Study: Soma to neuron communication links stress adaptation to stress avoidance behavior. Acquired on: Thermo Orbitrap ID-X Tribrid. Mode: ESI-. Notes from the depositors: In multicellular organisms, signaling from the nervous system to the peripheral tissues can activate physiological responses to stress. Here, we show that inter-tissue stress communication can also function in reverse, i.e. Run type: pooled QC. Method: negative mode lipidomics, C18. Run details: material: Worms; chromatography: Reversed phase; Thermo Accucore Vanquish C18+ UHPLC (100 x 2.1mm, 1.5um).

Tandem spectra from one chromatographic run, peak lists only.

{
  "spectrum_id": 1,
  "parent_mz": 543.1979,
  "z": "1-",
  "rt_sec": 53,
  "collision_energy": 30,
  "mz_array": [59.014,130.839,190.051,248.890,480.805,483.153],
  "intensity_array": [73,41,100,45,51,46]
}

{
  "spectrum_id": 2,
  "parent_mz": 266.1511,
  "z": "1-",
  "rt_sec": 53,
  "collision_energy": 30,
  "mz_array": [50.275,113.138,117.618,266.153],
  "intensity_array": [20,25,22,100]
}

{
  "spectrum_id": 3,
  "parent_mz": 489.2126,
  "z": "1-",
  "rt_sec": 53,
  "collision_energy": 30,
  "mz_array": [59.014,79.707,80.965],
  "intensity_array": [100,17,17]
}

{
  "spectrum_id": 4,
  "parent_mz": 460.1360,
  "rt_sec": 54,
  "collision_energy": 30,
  "mz_array": [50.564,61.988,70.108,73.445,74.730,99.424,154.244,353.994,399.611,440.694],
  "intensity_array": [23,100,24,29,32,28,28,27,27,30]
}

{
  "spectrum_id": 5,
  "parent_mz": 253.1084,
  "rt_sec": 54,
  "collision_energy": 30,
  "mz_array": [163.809,171.103,209.156],
  "intensity_array": [24,37,100]
}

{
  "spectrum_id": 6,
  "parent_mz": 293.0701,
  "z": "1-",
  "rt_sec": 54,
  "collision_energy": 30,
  "mz_array": [59.014,193.160,220.147,221.155,236.105,249.186,277.040,293.070],
  "intensity_array": [1,3,1,4,4,2,1,100]
}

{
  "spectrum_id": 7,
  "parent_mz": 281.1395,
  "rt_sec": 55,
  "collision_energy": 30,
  "mz_array": [59.014,216.184,219.137,281.141],
  "intensity_array": [86,69,73,100]
}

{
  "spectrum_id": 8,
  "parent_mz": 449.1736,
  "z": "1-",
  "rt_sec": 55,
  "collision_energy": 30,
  "mz_array": [59.014,66.889,87.009,143.071,148.808,156.190,332.196,425.495],
  "intensity_array": [98,86,85,93,100,87,90,94]
}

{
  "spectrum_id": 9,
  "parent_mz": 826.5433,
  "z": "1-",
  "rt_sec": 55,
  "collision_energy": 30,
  "mz_array": [235.312,826.537],
  "intensity_array": [80,100]
}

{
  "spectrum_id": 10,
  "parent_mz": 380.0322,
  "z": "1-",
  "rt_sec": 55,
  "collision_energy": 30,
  "mz_array": [59.014,61.988,142.112,173.845],
  "intensity_array": [48,100,31,37]
}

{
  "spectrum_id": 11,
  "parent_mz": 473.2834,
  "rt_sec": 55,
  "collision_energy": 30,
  "mz_array": [59.014,473.282],
  "intensity_array": [100,4]
}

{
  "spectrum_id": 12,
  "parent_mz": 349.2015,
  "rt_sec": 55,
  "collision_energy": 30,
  "mz_array": [50.373,56.094,59.014,104.289,127.783,163.455,165.756,203.295,349.197],
  "intensity_array": [41,46,100,41,43,50,41,52,52]
}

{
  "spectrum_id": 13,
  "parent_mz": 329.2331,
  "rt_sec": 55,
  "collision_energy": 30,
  "mz_array": [59.014,67.933,87.009,112.960],
  "intensity_array": [100,18,26,17]
}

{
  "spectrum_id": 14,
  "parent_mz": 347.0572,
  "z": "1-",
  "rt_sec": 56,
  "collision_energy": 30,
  "mz_array": [59.014,105.981,253.051,265.150],
  "intensity_array": [100,11,13,17]
}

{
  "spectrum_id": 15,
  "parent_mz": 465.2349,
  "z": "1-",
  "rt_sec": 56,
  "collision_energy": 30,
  "mz_array": [59.014,333.198,357.085,438.869,465.237],
  "intensity_array": [23,23,20,18,100]
}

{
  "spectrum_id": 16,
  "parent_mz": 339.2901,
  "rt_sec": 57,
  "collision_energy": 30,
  "mz_array": [51.133,57.688,58.721,59.014,66.535,74.407,339.293],
  "intensity_array": [16,13,14,41,18,16,100]
}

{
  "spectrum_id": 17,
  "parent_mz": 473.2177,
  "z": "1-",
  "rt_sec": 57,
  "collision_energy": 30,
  "mz_array": [59.014],
  "intensity_array": [100]
}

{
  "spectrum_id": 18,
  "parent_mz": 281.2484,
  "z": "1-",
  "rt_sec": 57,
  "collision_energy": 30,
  "mz_array": [176.950,281.249],
  "intensity_array": [2,100]
}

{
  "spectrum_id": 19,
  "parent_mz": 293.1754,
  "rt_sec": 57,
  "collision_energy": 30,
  "mz_array": [71.014,94.871,192.113,193.160,220.147,221.155,236.105,249.186,252.301,277.038,293.177],
  "intensity_array": [11,10,10,52,30,96,100,29,10,14,75]
}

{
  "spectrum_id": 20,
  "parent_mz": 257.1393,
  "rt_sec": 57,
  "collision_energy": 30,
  "mz_array": [87.009,153.092,207.012,219.192,257.141],
  "intensity_array": [65,55,30,31,100]
}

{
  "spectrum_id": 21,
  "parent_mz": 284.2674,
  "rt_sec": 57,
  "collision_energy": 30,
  "mz_array": [59.014,86.396,111.168,116.637,120.570,124.680,155.706,284.268],
  "intensity_array": [66,8,8,8,9,10,9,100]
}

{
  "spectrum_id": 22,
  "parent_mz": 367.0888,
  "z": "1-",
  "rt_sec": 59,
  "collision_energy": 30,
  "mz_array": [59.014,183.136,265.056,351.059,367.090],
  "intensity_array": [11,7,6,13,100]
}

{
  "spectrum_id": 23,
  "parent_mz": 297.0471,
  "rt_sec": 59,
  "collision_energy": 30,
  "mz_array": [59.014,163.034,297.046],
  "intensity_array": [46,47,100]
}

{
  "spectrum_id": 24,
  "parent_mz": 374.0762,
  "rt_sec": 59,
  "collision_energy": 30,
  "mz_array": [59.014,61.988,225.008,226.007,357.015,358.014,359.013],
  "intensity_array": [7,17,15,14,6,100,9]
}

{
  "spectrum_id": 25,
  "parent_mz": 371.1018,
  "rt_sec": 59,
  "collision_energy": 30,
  "mz_array": [59.014,75.953,190.070,293.070,321.757,353.037],
  "intensity_array": [36,8,8,100,8,61]
}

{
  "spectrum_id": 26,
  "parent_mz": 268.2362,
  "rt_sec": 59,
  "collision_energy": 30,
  "mz_array": [56.513,71.066,112.187,145.888,268.237],
  "intensity_array": [24,26,26,23,100]
}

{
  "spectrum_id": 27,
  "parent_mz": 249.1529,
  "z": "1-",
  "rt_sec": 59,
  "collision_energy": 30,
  "mz_array": [57.969,132.433,137.802,172.787,195.895],
  "intensity_array": [87,100,83,84,81]
}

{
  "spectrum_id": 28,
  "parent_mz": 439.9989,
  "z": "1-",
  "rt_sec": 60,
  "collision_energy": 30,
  "mz_array": [55.171,59.014,61.988,72.638,79.398,152.493,172.762,173.399],
  "intensity_array": [12,23,100,13,14,11,14,12]
}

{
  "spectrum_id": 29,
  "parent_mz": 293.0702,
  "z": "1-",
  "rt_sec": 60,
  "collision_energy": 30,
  "mz_array": [71.014,192.115,193.160,220.147,221.155,236.105,249.186,293.070],
  "intensity_array": [4,3,21,17,52,58,12,100]
}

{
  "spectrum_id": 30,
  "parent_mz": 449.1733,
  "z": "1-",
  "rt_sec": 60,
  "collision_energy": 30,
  "mz_array": [57.035,70.927,87.009,390.449],
  "intensity_array": [92,86,100,99]
}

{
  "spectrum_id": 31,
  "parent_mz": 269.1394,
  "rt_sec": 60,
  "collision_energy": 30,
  "mz_array": [59.014],
  "intensity_array": [100]
}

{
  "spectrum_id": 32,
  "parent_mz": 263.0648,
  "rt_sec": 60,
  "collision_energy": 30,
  "mz_array": [59.014,104.964,116.051,136.053,147.156,263.066],
  "intensity_array": [26,21,73,27,20,100]
}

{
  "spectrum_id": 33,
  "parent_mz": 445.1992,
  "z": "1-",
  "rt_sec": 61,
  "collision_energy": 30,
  "mz_array": [59.014,223.134,284.976,353.037,355.164,385.181,427.054],
  "intensity_array": [100,13,21,21,22,21,53]
}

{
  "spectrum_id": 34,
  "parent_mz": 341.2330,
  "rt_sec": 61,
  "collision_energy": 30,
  "mz_array": [59.014,73.691,94.419,99.555,123.587,166.043,183.600,272.453,341.230],
  "intensity_array": [100,35,35,46,32,39,31,44,85]
}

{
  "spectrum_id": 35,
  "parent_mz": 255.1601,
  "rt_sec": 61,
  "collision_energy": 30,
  "mz_array": [57.035,255.162],
  "intensity_array": [54,100]
}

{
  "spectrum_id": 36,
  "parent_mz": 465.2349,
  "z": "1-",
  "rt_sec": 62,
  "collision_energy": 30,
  "mz_array": [56.463,61.988,240.031,465.237],
  "intensity_array": [10,15,11,100]
}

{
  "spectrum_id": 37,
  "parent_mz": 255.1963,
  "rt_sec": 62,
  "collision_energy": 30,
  "mz_array": [87.009,255.197],
  "intensity_array": [7,100]
}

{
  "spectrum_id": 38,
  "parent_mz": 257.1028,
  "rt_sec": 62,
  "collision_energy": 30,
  "mz_array": [117.961,153.092,257.105],
  "intensity_array": [27,32,100]
}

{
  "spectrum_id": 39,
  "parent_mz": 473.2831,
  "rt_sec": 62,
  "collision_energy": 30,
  "mz_array": [59.014],
  "intensity_array": [100]
}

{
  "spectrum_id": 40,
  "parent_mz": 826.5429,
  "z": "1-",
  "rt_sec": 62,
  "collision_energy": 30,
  "mz_array": [100.886,121.695,203.030,240.663,375.412],
  "intensity_array": [90,100,83,89,100]
}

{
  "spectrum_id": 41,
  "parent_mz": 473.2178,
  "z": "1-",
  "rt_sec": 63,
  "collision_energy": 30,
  "mz_array": [59.014],
  "intensity_array": [100]
}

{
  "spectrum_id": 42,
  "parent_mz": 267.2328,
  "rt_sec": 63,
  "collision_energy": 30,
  "mz_array": [76.012,267.233],
  "intensity_array": [4,100]
}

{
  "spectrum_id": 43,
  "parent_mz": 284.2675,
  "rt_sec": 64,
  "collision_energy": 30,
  "mz_array": [59.014,71.989,121.052,217.103,284.267],
  "intensity_array": [38,9,10,9,100]
}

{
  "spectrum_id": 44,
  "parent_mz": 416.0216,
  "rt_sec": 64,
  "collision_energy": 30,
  "mz_array": [59.014,67.938,87.009,132.948],
  "intensity_array": [100,6,9,6]
}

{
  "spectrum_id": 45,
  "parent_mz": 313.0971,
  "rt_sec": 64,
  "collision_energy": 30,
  "mz_array": [59.014,79.958,91.023,141.843,143.072,143.902,146.075,255.197,295.068],
  "intensity_array": [100,55,27,20,28,56,23,25,44]
}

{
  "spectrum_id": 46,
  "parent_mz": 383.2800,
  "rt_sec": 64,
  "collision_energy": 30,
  "mz_array": [59.014,73.111,383.283],
  "intensity_array": [98,39,100]
}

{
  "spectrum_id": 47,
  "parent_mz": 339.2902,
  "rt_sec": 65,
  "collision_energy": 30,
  "mz_array": [59.014,61.970,70.880,119.034,137.817,163.034,196.910,302.720,339.293],
  "intensity_array": [12,11,10,12,11,77,10,11,100]
}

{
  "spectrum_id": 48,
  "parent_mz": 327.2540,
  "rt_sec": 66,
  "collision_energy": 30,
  "mz_array": [59.014,71.952,185.953,286.146,327.257],
  "intensity_array": [64,18,15,27,100]
}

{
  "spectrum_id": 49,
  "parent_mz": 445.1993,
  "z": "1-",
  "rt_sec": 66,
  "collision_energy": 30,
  "mz_array": [59.014,222.100,284.974,353.037,355.167,385.180,427.056,428.053],
  "intensity_array": [100,6,28,23,31,20,74,8]
}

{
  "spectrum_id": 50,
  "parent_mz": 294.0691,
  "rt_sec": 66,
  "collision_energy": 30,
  "mz_array": [59.014,193.159,194.163,220.146,221.154,222.158,234.103,236.105,237.109,249.186,250.189,294.071],
  "intensity_array": [6,14,7,11,39,17,4,34,20,6,5,100]
}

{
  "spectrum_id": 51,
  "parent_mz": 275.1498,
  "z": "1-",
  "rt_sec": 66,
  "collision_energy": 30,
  "mz_array": [52.928,59.014,97.066,99.045,143.072,275.152],
  "intensity_array": [27,100,26,37,56,97]
}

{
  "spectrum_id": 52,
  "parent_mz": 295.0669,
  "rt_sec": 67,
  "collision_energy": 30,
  "mz_array": [59.014,72.958,213.150,222.159,295.068],
  "intensity_array": [15,5,11,11,100]
}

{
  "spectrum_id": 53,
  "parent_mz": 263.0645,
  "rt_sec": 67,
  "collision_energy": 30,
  "mz_array": [59.014,81.923,116.051,151.097,152.047,221.105,263.065],
  "intensity_array": [33,21,47,20,27,19,100]
}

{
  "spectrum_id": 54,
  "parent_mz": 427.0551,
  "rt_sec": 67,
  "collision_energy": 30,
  "mz_array": [59.014,87.008,205.159,367.089,409.119,427.055],
  "intensity_array": [50,13,26,16,10,100]
}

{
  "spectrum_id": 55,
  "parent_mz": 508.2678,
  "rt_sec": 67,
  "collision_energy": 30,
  "mz_array": [61.988,177.200,284.975,285.975,286.970,293.213,462.868],
  "intensity_array": [66,17,87,71,36,100,15]
}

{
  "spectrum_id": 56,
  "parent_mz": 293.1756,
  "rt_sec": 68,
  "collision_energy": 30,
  "mz_array": [59.014,71.014,192.115,193.160,220.147,221.155,233.103,236.105,249.186,277.038,293.177],
  "intensity_array": [42,6,7,57,27,86,33,100,28,4,59]
}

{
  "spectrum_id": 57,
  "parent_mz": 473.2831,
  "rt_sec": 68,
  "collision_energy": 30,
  "mz_array": [59.014],
  "intensity_array": [100]
}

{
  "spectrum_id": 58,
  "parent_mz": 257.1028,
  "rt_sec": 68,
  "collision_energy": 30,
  "mz_array": [57.035,83.050,87.009,97.111,153.092,155.073,213.114,257.106],
  "intensity_array": [24,28,37,30,69,25,24,100]
}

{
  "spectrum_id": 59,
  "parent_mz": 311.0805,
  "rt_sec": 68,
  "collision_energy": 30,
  "mz_array": [59.014,155.202,293.070,293.214],
  "intensity_array": [14,6,100,13]
}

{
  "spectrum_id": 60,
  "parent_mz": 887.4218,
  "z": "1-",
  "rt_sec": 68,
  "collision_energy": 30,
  "mz_array": [164.714,169.197,257.646,407.848,725.339],
  "intensity_array": [84,100,93,88,91]
}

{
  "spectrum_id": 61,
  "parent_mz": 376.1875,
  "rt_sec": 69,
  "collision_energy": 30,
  "mz_array": [59.014,61.988,66.093,142.026,155.034,156.944,220.148,360.013,376.190],
  "intensity_array": [60,67,29,53,31,31,52,100,100]
}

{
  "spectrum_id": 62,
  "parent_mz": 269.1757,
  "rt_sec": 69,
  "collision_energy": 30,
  "mz_array": [131.058,269.177],
  "intensity_array": [40,100]
}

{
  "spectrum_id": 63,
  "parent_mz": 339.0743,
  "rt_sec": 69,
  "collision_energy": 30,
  "mz_array": [57.035,59.014,163.034],
  "intensity_array": [25,37,100]
}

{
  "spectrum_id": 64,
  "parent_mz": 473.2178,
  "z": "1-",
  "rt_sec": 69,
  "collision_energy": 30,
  "mz_array": [59.014],
  "intensity_array": [100]
}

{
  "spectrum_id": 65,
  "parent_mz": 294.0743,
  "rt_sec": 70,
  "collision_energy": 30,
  "mz_array": [59.014,193.160,194.163,221.154,222.158,233.106,234.106,236.107,237.109,294.070],
  "intensity_array": [36,16,10,17,12,9,22,21,13,100]
}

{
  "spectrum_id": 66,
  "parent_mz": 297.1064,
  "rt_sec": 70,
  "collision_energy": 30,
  "mz_array": [59.014,87.009,91.043,121.030,163.034,177.051],
  "intensity_array": [43,32,26,51,100,31]
}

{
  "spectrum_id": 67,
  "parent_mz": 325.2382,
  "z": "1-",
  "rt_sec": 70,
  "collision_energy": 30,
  "mz_array": [59.014,63.962,177.096,241.182,253.129,307.070,325.239],
  "intensity_array": [30,11,51,33,10,10,100]
}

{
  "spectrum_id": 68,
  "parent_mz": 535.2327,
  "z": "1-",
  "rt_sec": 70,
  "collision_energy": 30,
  "mz_array": [59.014,113.061,121.029,408.242],
  "intensity_array": [7,8,100,4]
}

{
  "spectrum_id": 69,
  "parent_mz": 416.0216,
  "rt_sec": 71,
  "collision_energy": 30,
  "mz_array": [59.014,143.072,273.784,412.163],
  "intensity_array": [100,7,8,7]
}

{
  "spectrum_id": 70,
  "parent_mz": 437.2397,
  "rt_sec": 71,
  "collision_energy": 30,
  "mz_array": [57.035,59.014,61.988,97.066,117.872,148.967,160.917,174.034,300.987],
  "intensity_array": [74,89,100,87,42,43,44,48,47]
}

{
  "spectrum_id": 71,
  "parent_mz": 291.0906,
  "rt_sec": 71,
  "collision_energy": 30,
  "mz_array": [59.014,126.059,132.049,176.911,291.088],
  "intensity_array": [49,25,20,20,100]
}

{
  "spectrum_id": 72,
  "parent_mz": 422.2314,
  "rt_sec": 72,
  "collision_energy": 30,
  "mz_array": [61.988,78.891,80.965,358.182,422.231],
  "intensity_array": [61,27,34,28,100]
}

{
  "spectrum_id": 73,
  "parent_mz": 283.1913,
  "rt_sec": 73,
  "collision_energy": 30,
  "mz_array": [57.035,59.014,83.050,97.066,99.045,137.006,148.038,201.025,206.040,283.193],
  "intensity_array": [31,65,43,27,32,25,24,75,29,100]
}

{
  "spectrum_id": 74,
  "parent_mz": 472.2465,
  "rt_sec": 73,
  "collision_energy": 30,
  "mz_array": [59.014],
  "intensity_array": [100]
}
